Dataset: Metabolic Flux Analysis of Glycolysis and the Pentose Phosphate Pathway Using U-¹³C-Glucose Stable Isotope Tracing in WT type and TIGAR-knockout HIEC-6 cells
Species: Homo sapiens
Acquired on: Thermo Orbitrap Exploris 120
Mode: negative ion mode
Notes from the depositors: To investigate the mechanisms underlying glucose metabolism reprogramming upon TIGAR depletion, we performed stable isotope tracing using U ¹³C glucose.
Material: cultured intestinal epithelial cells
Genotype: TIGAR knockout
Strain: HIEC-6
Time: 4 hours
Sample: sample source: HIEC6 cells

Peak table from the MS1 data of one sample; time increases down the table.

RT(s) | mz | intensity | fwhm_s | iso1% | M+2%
21 | 421.227 | 2.0e5 | 1 | - | -
21 | 180.842 | 1.8e5 | 1 | - | -
21 | 277.166 | 1.2e6 | 2 | 13 | -
21 | 250.145 | 1.1e6 | 2 | 19 | -
21 | 434.266 | 6.5e5 | 2 | 28 | -
21 | 221.155 | 5.8e5 | 3 | - | -
21 | 404.150 | 5.6e5 | 3 | 24 | -
21 | 114.949 | 4.5e5 | 14 | - | -
21 | 817.502 | 4.4e5 | 2 | - | -
21 | 465.304 | 2.2e5 | 2 | - | -
21 | 965.427 | 1.8e5 | 1 | 63 | -
22 | 297.280 | 5.0e5 | 3 | - | -
22 | 337.206 | 4.8e5 | 2 | - | -
22 | 413.197 | 4.6e5 | 3 | - | -
22 | 355.264 | 3.7e5 | 2 | - | -
22 | 383.190 | 3.6e5 | 3 | - | -
22 | 353.216 | 3.1e5 | 2 | - | -
22 | 613.541 | 1.5e6 | 2 | 50 | -
22 | 337.311 | 1.1e6 | 2 | 26 | -
22 | 658.516 | 8.0e5 | 2 | 38 | -
22 | 365.342 | 7.0e5 | 2 | 24 | -
22 | 460.224 | 4.1e5 | 2 | - | -
22 | 381.241 | 4.0e5 | 1 | - | -
22 | 449.174 | 3.9e5 | 3 | - | -
22 | 167.144 | 3.8e5 | 2 | - | -
22 | 475.262 | 3.7e5 | 1 | - | -
22 | 656.501 | 3.2e5 | 2 | - | -
22 | 507.288 | 3.1e5 | 2 | - | -
22 | 791.486 | 3.0e5 | 2 | - | -
22 | 381.232 | 2.4e5 | 2 | - | -
22 | 240.059 | 2.2e5 | 2 | - | -
22 | 309.280 | 1.6e6 | 2 | 25 | -
22 | 239.060 | 1.4e6 | 4 | - | -
22 | 297.302 | 1.2e6 | 3 | - | -
22 | 224.028 | 1.1e6 | 4 | - | -
22 | 307.264 | 1.0e6 | 3 | - | -
22 | 211.134 | 8.2e5 | 3 | - | -
22 | 341.270 | 8.0e5 | 3 | - | -
22 | 890.591 | 7.1e5 | 4 | 65 | -
22 | 295.296 | 6.7e5 | 3 | - | -
22 | 295.264 | 6.2e5 | 3 | - | -
22 | 331.264 | 6.1e5 | 3 | - | -
22 | 641.573 | 5.4e5 | 2 | 39 | -
22 | 697.469 | 4.6e5 | 2 | - | -
22 | 197.155 | 4.3e5 | 9 | - | -
22 | 333.280 | 3.9e5 | 2 | - | -
22 | 465.289 | 3.8e5 | 1 | - | -
22 | 70.816 | 2.8e5 | 3 | - | -
22 | 373.045 | 2.6e5 | 2 | - | -
22 | 407.187 | 2.1e5 | 2 | - | -
23 | 363.252 | 1.3e6 | 3 | 26 | -
23 | 585.510 | 1.1e6 | 2 | 37 | -
23 | 299.309 | 1.0e6 | 2 | - | -
23 | 630.485 | 8.8e5 | 2 | 43 | -
23 | 892.607 | 6.6e5 | 4 | - | -
23 | 293.289 | 3.4e5 | 3 | - | -
23 | 347.204 | 2.5e5 | 2 | - | -
23 | 212.075 | 2.0e5 | 54 | - | -
23 | 70.312 | 1.8e5 | 1 | - | -
23 | 864.576 | 1.4e6 | 4 | 54 | -
23 | 168.989 | 1.1e6 | 14 | - | -
23 | 157.024 | 7.8e5 | 1 | - | -
23 | 289.087 | 7.4e5 | 2 | 22 | -
23 | 561.487 | 7.3e5 | 3 | 38 | -
23 | 793.502 | 4.0e5 | 3 | - | -
23 | 293.248 | 3.8e5 | 2 | - | -
23 | 355.158 | 3.4e5 | 3 | - | -
23 | 836.545 | 3.1e5 | 3 | - | -
23 | 171.103 | 2.9e5 | 4 | - | -
23 | 397.226 | 2.6e5 | 3 | - | -
23 | 317.139 | 2.0e5 | 2 | - | -
23 | 183.012 | 1.7e5 | 2 | - | -
23 | 788.545 | 1.2e6 | 4 | - | -
23 | 201.071 | 9.7e5 | 5 | - | -
23 | 450.359 | 9.5e5 | 2 | 29 | -
23 | 309.174 | 8.8e5 | 3 | - | -
23 | 669.437 | 7.4e5 | 2 | 43 | -
23 | 395.244 | 4.1e5 | 3 | - | -
23 | 748.549 | 3.3e5 | 3 | - | -
23 | 441.253 | 2.6e5 | 2 | - | -
23 | 611.526 | 2.4e5 | 2 | - | -
23 | 607.157 | 2.3e5 | 3 | - | -
23 | 822.566 | 2.3e5 | 1 | - | -
23 | 342.273 | 2.2e5 | 4 | - | -
23 | 298.306 | 2.0e5 | 4 | - | -
23 | 249.150 | 1.7e6 | 2 | 14 | -
23 | 269.280 | 1.1e6 | 3 | 31 | -
23 | 271.287 | 1.1e6 | 3 | - | -
23 | 814.561 | 1.0e6 | 3 | 52 | -
23 | 277.217 | 9.9e5 | 3 | - | -
23 | 842.592 | 9.0e5 | 4 | - | -
23 | 794.533 | 7.3e5 | 3 | 44 | -
23 | 792.569 | 5.5e5 | 2 | - | -
23 | 769.522 | 5.3e5 | 3 | - | -
23 | 353.200 | 5.1e5 | 3 | - | -
23 | 802.560 | 4.6e5 | 3 | 61 | -
23 | 200.012 | 4.3e5 | 1 | - | -
23 | 862.560 | 4.0e5 | 2 | - | -
23 | 852.612 | 3.8e5 | 4 | 67 | -
23 | 893.609 | 3.7e5 | 4 | - | -
